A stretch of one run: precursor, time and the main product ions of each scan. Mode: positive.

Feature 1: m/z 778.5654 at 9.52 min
LARGE (25-100%): [282.277; 584.526; 602.536; 603.538; 778.565]
SMALL (0-25%): [252.270; 264.269; 283.280; 300.289; 344.277]

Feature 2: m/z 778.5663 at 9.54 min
LARGE (25-100%): [282.278; 584.526; 602.535; 603.538; 778.566]
SMALL (0-25%): [264.268; 300.289; 566.514; 585.525; 604.541]

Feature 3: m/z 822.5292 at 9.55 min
LARGE (25-100%): [822.528]
SMALL (0-25%): [578.285; 579.284; 596.301; 625.520; 666.519; 804.508; 805.526; 806.530; 820.521]

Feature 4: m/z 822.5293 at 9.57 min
LARGE (25-100%): [822.528]
SMALL (0-25%): [402.248; 484.486; 534.306; 535.289; 596.309; 597.301; 804.523; 805.530; 820.562]

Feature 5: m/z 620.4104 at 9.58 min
LARGE (25-100%): [620.413]
SMALL (0-25%): [158.964; 177.112; 299.268; 485.919; 554.353; 584.359; 617.433; 618.439; 618.883]

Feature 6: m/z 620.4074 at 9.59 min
LARGE (25-100%): [620.411]
SMALL (0-25%): [237.083; 244.112; 248.212; 254.294; 333.945; 521.409; 563.254; 617.458; 617.934]

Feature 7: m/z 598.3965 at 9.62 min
LARGE (25-100%): [595.378; 598.393]
SMALL (0-25%): [158.958; 342.341; 360.222; 480.254; 491.396; 576.036; 579.581; 595.925]

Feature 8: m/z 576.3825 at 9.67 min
LARGE (25-100%): [576.384]
SMALL (0-25%): [193.164; 226.951; 529.378; 567.921; 573.347; 573.395; 573.861; 573.908; 574.410]

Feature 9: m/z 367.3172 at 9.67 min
LARGE (25-100%): [367.315]
SMALL (0-25%): [127.148; 133.101; 148.117; 210.051; 233.228; 252.879; 267.131; 270.223; 336.722]

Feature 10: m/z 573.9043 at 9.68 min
LARGE (25-100%): [226.949; 229.137; 238.236; 279.176; 296.143; 448.234; 565.378; 565.907; 571.350; 571.417]

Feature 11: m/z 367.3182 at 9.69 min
LARGE (25-100%): [367.319]
SMALL (0-25%): [111.122; 123.121; 219.208; 247.162; 291.199; 302.230; 323.177; 365.020; 365.742]

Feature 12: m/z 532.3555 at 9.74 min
LARGE (25-100%): [532.359]
SMALL (0-25%): [221.137; 446.837; 465.219; 521.368; 521.870; 529.356; 529.412; 529.457; 530.381]

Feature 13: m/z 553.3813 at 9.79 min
LARGE (25-100%): [553.377]
SMALL (0-25%): [158.968; 163.126; 214.155; 216.920; 235.133; 272.200; 551.275; 551.348; 551.624]

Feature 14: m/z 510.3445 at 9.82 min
LARGE (25-100%): [508.579; 510.343]
SMALL (0-25%): [166.089; 177.108; 226.949; 463.313; 499.357; 507.322; 508.306; 508.346]

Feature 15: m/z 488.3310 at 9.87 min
LARGE (25-100%): [488.331]
SMALL (0-25%): [221.128; 259.115; 390.354; 444.832; 477.845; 485.285; 485.800; 486.285; 486.363]

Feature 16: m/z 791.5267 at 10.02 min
LARGE (25-100%): [791.528]
SMALL (0-25%): [226.950; 430.917; 481.270; 497.304; 498.307; 520.223; 535.283; 536.285; 789.536]

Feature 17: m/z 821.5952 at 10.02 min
LARGE (25-100%): [821.594]
SMALL (0-25%): [183.965; 188.149; 224.142; 269.096; 370.308; 515.517; 615.391; 818.589; 819.769]

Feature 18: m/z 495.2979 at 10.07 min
LARGE (25-100%): [495.299]
SMALL (0-25%): [158.968; 198.004; 226.952; 264.237; 268.270; 270.312; 287.149; 375.165; 430.914]

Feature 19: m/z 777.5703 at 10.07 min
LARGE (25-100%): [777.568]
SMALL (0-25%): [200.953; 306.238; 413.257; 472.464; 472.497; 473.494; 524.813; 575.168; 774.491]

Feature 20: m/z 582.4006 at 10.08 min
LARGE (25-100%): [582.401]
SMALL (0-25%): [226.958; 315.138; 442.844; 447.913; 527.278; 531.776; 547.141; 561.663; 580.434]

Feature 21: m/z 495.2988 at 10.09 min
LARGE (25-100%): [495.298]
SMALL (0-25%): [108.135; 125.092; 151.929; 226.950; 278.229; 319.310; 428.233; 430.922; 456.314]

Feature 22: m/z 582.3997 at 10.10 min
LARGE (25-100%): [582.403]
SMALL (0-25%): [106.950; 306.890; 338.943; 378.821; 447.920; 515.360; 548.856; 561.611; 579.369]

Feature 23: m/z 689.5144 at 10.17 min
LARGE (25-100%): [689.513]
SMALL (0-25%): [226.952; 294.945; 413.259; 488.871; 521.195; 554.357; 554.882; 598.355; 687.204]

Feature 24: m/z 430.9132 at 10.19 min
LARGE (25-100%): [158.964; 226.952; 429.319]
SMALL (0-25%): [133.080; 228.962; 320.865; 347.244; 362.245; 415.253; 428.235]

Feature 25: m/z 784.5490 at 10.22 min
LARGE (25-100%): [608.523; 681.417; 784.551]
SMALL (0-25%): [226.955; 315.202; 497.315; 609.526; 682.423; 683.420; 781.558]

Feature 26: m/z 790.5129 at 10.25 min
LARGE (25-100%): [226.950; 497.304; 533.264; 786.547; 790.513]
SMALL (0-25%): [498.152; 498.309; 498.891; 756.539; 788.521]

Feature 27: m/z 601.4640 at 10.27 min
LARGE (25-100%): [226.952; 601.468]
SMALL (0-25%): [185.131; 235.113; 598.393; 598.621; 599.105; 599.256; 599.507; 599.630]

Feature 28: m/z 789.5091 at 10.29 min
LARGE (25-100%): [789.513]
SMALL (0-25%): [226.946; 315.185; 486.504; 497.309; 533.272; 535.288; 785.559; 786.531; 787.488]

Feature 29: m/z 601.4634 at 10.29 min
LARGE (25-100%): [601.462]
SMALL (0-25%): [149.102; 226.956; 242.922; 322.244; 398.910; 414.215; 552.194; 598.379; 598.851]

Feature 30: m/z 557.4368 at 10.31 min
LARGE (25-100%): [557.440]
SMALL (0-25%): [226.949; 352.903; 354.896; 420.885; 427.710; 553.874; 554.875; 555.294; 555.377]

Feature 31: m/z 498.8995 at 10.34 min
LARGE (25-100%): [226.953]
SMALL (0-25%): [158.963; 293.890; 294.938; 362.927; 430.910; 494.567; 495.566; 496.584; 497.238]

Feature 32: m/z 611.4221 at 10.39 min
LARGE (25-100%): [611.422]
SMALL (0-25%): [202.091; 213.114; 289.231; 336.927; 577.370; 578.293; 608.288; 609.402; 609.470]

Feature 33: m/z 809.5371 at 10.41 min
LARGE (25-100%): [809.538]
SMALL (0-25%): [301.090; 373.115; 497.306; 498.307; 569.331; 721.450; 722.450; 791.524; 806.569]

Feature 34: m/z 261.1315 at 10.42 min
LARGE (25-100%): [261.131]
SMALL (0-25%): [119.959; 120.075; 122.834; 135.117; 190.837; 218.958; 259.080; 259.158; 259.287]

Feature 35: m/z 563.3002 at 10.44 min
LARGE (25-100%): [563.301]
SMALL (0-25%): [226.953; 294.938; 362.926; 430.917; 447.222; 535.270; 560.399; 561.326; 561.403]

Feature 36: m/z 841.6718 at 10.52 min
LARGE (25-100%): [226.950; 634.882; 841.671]
SMALL (0-25%): [313.287; 362.933; 430.924; 566.887; 772.858; 776.530; 837.871]

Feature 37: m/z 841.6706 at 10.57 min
LARGE (25-100%): [226.952; 841.671]
SMALL (0-25%): [158.964; 430.919; 498.501; 566.892; 634.875; 702.868; 839.488; 839.551]

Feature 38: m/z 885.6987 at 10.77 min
LARGE (25-100%): [885.696]
SMALL (0-25%): [226.954; 294.941; 362.942; 540.519; 571.370; 611.280; 688.594; 815.508; 846.853]

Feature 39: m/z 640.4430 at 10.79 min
LARGE (25-100%): [640.444]
SMALL (0-25%): [226.954; 362.926; 414.287; 570.448; 637.293; 637.430; 637.963; 638.463; 638.593]

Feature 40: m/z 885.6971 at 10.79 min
LARGE (25-100%): [885.697]
SMALL (0-25%): [226.949; 242.933; 288.159; 362.928; 388.846; 498.917; 582.297; 611.284; 883.597]

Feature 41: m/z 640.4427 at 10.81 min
LARGE (25-100%): [640.445]
SMALL (0-25%): [138.054; 168.065; 226.952; 414.284; 437.155; 569.313; 570.443; 638.406; 638.467]

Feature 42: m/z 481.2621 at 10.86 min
LARGE (25-100%): [441.296; 481.262]
SMALL (0-25%): [226.950; 273.848; 289.194; 316.086; 358.961; 434.339; 442.296; 461.285]

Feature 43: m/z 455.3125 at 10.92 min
LARGE (25-100%): [455.314]
SMALL (0-25%): [252.882; 257.072; 289.187; 318.973; 411.332; 423.281; 452.526; 453.235; 453.280]

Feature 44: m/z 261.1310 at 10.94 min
LARGE (25-100%): [261.132]
SMALL (0-25%): [188.988; 194.020; 211.777; 218.270; 226.757; 230.123; 233.201; 259.079; 259.113]

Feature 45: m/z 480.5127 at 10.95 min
LARGE (25-100%): [480.516]
SMALL (0-25%): [252.871; 256.256; 275.157; 343.930; 441.301; 441.347; 465.982; 477.308; 478.319]

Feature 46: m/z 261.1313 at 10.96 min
LARGE (25-100%): [261.132]
SMALL (0-25%): [111.077; 136.063; 173.075; 188.986; 219.100; 258.275; 259.076; 259.136; 259.282]

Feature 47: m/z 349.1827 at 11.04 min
LARGE (25-100%): [349.185]
SMALL (0-25%): [144.985; 145.957; 160.135; 209.040; 218.182; 289.208; 307.944; 311.124; 347.165]

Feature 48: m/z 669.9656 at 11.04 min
LARGE (25-100%): [311.304; 669.968]
SMALL (0-25%): [164.928; 226.952; 362.926; 430.913; 667.392; 667.536; 667.652; 668.374]

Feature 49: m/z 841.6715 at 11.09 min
LARGE (25-100%): [226.954; 566.890; 841.671]
SMALL (0-25%): [362.924; 430.916; 498.512; 634.883; 636.424; 702.865; 838.531]

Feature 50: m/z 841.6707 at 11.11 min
LARGE (25-100%): [226.950; 841.671]
SMALL (0-25%): [294.942; 430.913; 500.519; 566.888; 567.904; 702.845; 837.524; 839.500]

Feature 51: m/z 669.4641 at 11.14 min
LARGE (25-100%): [669.467]
SMALL (0-25%): [136.109; 158.965; 226.953; 362.927; 430.915; 498.905; 666.988; 667.411; 667.483]

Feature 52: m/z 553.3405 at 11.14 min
LARGE (25-100%): [497.279; 498.283; 551.356]
SMALL (0-25%): [441.217; 442.227; 499.279; 550.628; 551.411; 551.628; 551.826]

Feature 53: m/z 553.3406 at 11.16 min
LARGE (25-100%): [441.218; 497.280; 498.284]
SMALL (0-25%): [216.917; 385.155; 499.288; 550.628; 551.361; 551.635; 553.348]

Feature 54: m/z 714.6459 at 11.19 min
LARGE (25-100%): [714.644]
SMALL (0-25%): [158.965; 181.123; 227.961; 230.924; 261.125; 430.920; 515.930; 562.886; 712.427]

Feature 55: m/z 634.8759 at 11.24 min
LARGE (25-100%): [226.952; 362.925; 430.915; 498.904]
SMALL (0-25%): [158.963; 265.962; 294.938; 363.929; 569.315; 631.582]

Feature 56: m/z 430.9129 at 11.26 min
LARGE (25-100%): [226.951]
SMALL (0-25%): [123.117; 158.964; 184.889; 192.987; 195.796; 252.884; 265.959; 427.316; 429.312]

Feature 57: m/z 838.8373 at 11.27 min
LARGE (25-100%): [226.953; 362.929; 498.911; 566.888; 770.849]
SMALL (0-25%): [158.962; 311.294; 500.518; 634.883; 771.483]

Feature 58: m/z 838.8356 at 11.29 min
LARGE (25-100%): [226.951; 362.926; 430.910]
SMALL (0-25%): [144.102; 311.293; 312.289; 499.506; 500.513; 566.885; 702.862]

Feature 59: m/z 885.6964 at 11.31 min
LARGE (25-100%): [885.699]
SMALL (0-25%): [189.021; 226.948; 270.986; 362.931; 442.305; 591.269; 815.505; 883.578; 883.687]

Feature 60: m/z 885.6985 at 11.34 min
LARGE (25-100%): [885.699]
SMALL (0-25%): [222.127; 226.952; 430.913; 441.296; 524.518; 580.529; 863.697; 881.736; 882.623]

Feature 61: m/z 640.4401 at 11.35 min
LARGE (25-100%): [105.071; 199.076; 226.957; 310.310; 334.124; 361.167; 429.276; 437.883; 597.471; 638.589]

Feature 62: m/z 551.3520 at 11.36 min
LARGE (25-100%): [226.951; 551.350]
SMALL (0-25%): [158.961; 165.130; 179.008; 283.321; 311.124; 431.514; 481.253; 548.509]

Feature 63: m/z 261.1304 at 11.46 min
LARGE (25-100%): [261.132]
SMALL (0-25%): [178.987; 185.115; 196.113; 218.149; 229.846; 235.010; 259.079; 259.106; 259.289]

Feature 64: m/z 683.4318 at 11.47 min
LARGE (25-100%): [683.430]
SMALL (0-25%): [158.966; 218.155; 226.954; 235.128; 412.188; 614.342; 615.450; 680.912; 681.435]

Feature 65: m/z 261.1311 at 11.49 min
LARGE (25-100%): [261.132]
SMALL (0-25%): [143.069; 144.870; 157.127; 208.218; 214.196; 241.124; 259.117; 259.153]

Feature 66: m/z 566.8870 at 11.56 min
LARGE (25-100%): [226.953; 294.938; 362.927; 430.914]
SMALL (0-25%): [158.963; 522.563; 563.491; 564.500; 564.612; 564.646]

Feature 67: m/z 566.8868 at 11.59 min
LARGE (25-100%): [226.951; 294.938; 362.927; 430.916]
SMALL (0-25%): [158.964; 227.955; 520.573; 522.557; 546.486; 564.496]

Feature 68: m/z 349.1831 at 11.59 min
LARGE (25-100%): [349.184]
SMALL (0-25%): [158.969; 226.949; 275.075; 282.977; 287.208; 331.155; 347.177; 347.208; 347.259]

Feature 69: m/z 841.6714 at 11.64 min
LARGE (25-100%): [841.672]
SMALL (0-25%): [158.965; 226.951; 430.916; 498.901; 566.884; 634.876; 702.861; 839.490; 839.556]

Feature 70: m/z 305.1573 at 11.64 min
LARGE (25-100%): [305.159]
SMALL (0-25%): [108.079; 257.912; 286.186; 303.102; 303.141; 303.192]

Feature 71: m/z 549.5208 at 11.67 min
LARGE (25-100%): [549.521]
SMALL (0-25%): [226.958; 233.113; 261.035; 265.961; 282.311; 501.355; 527.979; 546.313; 547.516]

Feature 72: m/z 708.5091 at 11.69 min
LARGE (25-100%): [495.265; 551.328; 663.455; 664.455; 708.510]
SMALL (0-25%): [439.204; 440.206; 496.268; 552.330; 607.386]

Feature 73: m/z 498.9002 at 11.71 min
LARGE (25-100%): [158.963; 226.952; 362.925]
SMALL (0-25%): [320.853; 388.854; 494.357; 495.571; 495.854; 496.344; 496.576]

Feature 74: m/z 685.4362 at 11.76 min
LARGE (25-100%): [685.437]
SMALL (0-25%): [683.435]

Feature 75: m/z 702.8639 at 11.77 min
LARGE (25-100%): [226.952; 430.915; 495.265; 663.453]
SMALL (0-25%): [158.961; 362.922; 439.199; 551.327; 698.987; 699.482]

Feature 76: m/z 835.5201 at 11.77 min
LARGE (25-100%): [173.077; 226.952; 566.888]
SMALL (0-25%): [158.964; 171.101; 311.292; 430.914; 524.518; 702.856; 832.502]

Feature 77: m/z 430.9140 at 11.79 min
LARGE (25-100%): [226.952]
SMALL (0-25%): [158.964; 207.953; 225.064; 392.860; 415.241; 428.155; 429.169; 429.268; 429.316]

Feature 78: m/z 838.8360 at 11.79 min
LARGE (25-100%): [173.078; 226.952; 362.926; 430.911; 702.859; 770.864; 775.539; 836.709]
SMALL (0-25%): [498.905; 634.870]

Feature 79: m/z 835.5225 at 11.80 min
LARGE (25-100%): [173.078; 226.953; 430.913; 498.495; 634.878]
SMALL (0-25%): [158.965; 174.086; 176.131; 500.494; 566.888]

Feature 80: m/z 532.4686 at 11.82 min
LARGE (25-100%): [120.986; 226.949; 349.279; 407.149; 529.375; 529.414; 529.460; 530.317; 530.528; 532.472]

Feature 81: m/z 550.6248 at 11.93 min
LARGE (25-100%): [508.545; 509.548; 550.630]
SMALL (0-25%): [142.069; 142.936; 158.084; 254.280; 481.258; 526.978; 548.577]

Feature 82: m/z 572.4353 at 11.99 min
LARGE (25-100%): [283.137; 371.160; 530.524; 531.527; 569.312; 569.451; 569.617; 570.322; 570.414; 572.430]

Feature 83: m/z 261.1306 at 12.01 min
LARGE (25-100%): [261.131]
SMALL (0-25%): [112.080; 174.124; 189.119; 259.080; 259.123; 259.160]

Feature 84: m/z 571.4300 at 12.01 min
LARGE (25-100%): [530.524; 569.313; 571.432]
SMALL (0-25%): [159.119; 171.098; 226.953; 248.027; 531.528; 568.338; 569.881]

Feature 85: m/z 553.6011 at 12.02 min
LARGE (25-100%): [508.543; 509.552]
SMALL (0-25%): [275.168; 464.518; 465.523; 510.547; 550.628; 551.351; 551.631; 553.597]

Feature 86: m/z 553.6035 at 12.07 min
LARGE (25-100%): [508.545; 509.551; 551.352]
SMALL (0-25%): [254.286; 256.267; 464.515; 472.566; 510.546; 550.626; 551.631]

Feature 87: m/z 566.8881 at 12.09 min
LARGE (25-100%): [158.964; 226.951; 294.940; 362.927; 430.915; 522.557]
SMALL (0-25%): [227.953; 530.520; 563.504; 564.504]

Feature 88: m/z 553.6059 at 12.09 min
LARGE (25-100%): [508.544; 509.548]
SMALL (0-25%): [256.261; 272.319; 284.301; 508.490; 510.552; 550.631; 551.356; 551.634]

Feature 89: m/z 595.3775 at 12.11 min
LARGE (25-100%): [226.946; 268.303; 426.312; 430.913; 525.288; 525.841; 526.283; 528.466; 538.573; 592.548]

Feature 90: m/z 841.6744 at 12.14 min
LARGE (25-100%): [226.952; 841.672]
SMALL (0-25%): [158.966; 362.925; 430.919; 498.902; 566.891; 634.872; 702.860; 770.851]

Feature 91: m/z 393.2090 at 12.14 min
LARGE (25-100%): [393.209]
SMALL (0-25%): [149.023; 158.964; 189.078; 226.947; 243.121; 293.212; 379.306; 391.170; 391.207]

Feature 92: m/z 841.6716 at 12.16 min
LARGE (25-100%): [226.951; 566.888; 841.671]
SMALL (0-25%): [362.928; 430.914; 498.913; 634.875; 702.854; 838.511; 839.657]

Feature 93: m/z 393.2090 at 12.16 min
LARGE (25-100%): [393.212]
SMALL (0-25%): [149.026; 158.966; 159.112; 226.955; 229.071; 349.176; 350.813; 391.210]

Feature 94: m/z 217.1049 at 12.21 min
LARGE (25-100%): [217.104]
SMALL (0-25%): [94.065; 158.176; 161.091; 187.099; 215.093; 215.120]

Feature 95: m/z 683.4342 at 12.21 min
LARGE (25-100%): [683.435]
SMALL (0-25%): [107.967; 226.951; 245.070; 311.295; 317.215; 324.850; 331.208; 498.956; 651.417]

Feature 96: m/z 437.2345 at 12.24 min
LARGE (25-100%): [437.237]
SMALL (0-25%): [149.021; 173.083; 205.053; 234.046; 252.871; 308.993; 434.133; 434.250; 435.205]

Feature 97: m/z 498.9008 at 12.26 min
LARGE (25-100%): [226.952]
SMALL (0-25%): [158.966; 282.311; 294.930; 362.926; 455.320; 495.566; 496.344; 497.276; 497.318]

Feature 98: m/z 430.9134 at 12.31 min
LARGE (25-100%): [226.950]
SMALL (0-25%): [136.091; 149.014; 158.871; 158.968; 208.051; 233.113; 294.939; 429.175; 429.285]

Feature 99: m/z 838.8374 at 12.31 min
LARGE (25-100%): [226.952; 566.888; 702.864]
SMALL (0-25%): [362.924; 430.918; 498.503; 498.913; 500.520; 501.515; 634.875]

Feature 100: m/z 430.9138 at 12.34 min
LARGE (25-100%): [158.963; 226.951]
SMALL (0-25%): [108.135; 113.015; 165.094; 228.956; 265.961; 362.928; 382.214; 429.315]

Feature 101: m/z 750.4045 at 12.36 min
LARGE (25-100%): [709.380; 710.385; 711.375]
SMALL (0-25%): [497.304; 693.354; 695.350; 712.386; 713.386; 746.845; 747.853]

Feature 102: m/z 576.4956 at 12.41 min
LARGE (25-100%): [576.497]
SMALL (0-25%): [191.104; 200.964; 226.955; 254.290; 536.579; 542.311; 573.453; 574.343; 574.459]

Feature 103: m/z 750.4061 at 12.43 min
LARGE (25-100%): [709.380; 710.383; 711.380]
SMALL (0-25%): [693.348; 694.349; 712.383; 713.385; 746.840; 747.844; 750.408]

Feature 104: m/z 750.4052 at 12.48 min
LARGE (25-100%): [709.380; 710.385; 711.380]
SMALL (0-25%): [466.532; 693.353; 695.354; 712.382; 713.380; 746.848; 750.403]

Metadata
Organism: Cyanobacteria
MS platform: maXis
Preparation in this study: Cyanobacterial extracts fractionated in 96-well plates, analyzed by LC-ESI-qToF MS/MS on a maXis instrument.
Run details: method: LC-ESI-qToF MS/MS, maXis
Data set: Cyanobacteria
Accession: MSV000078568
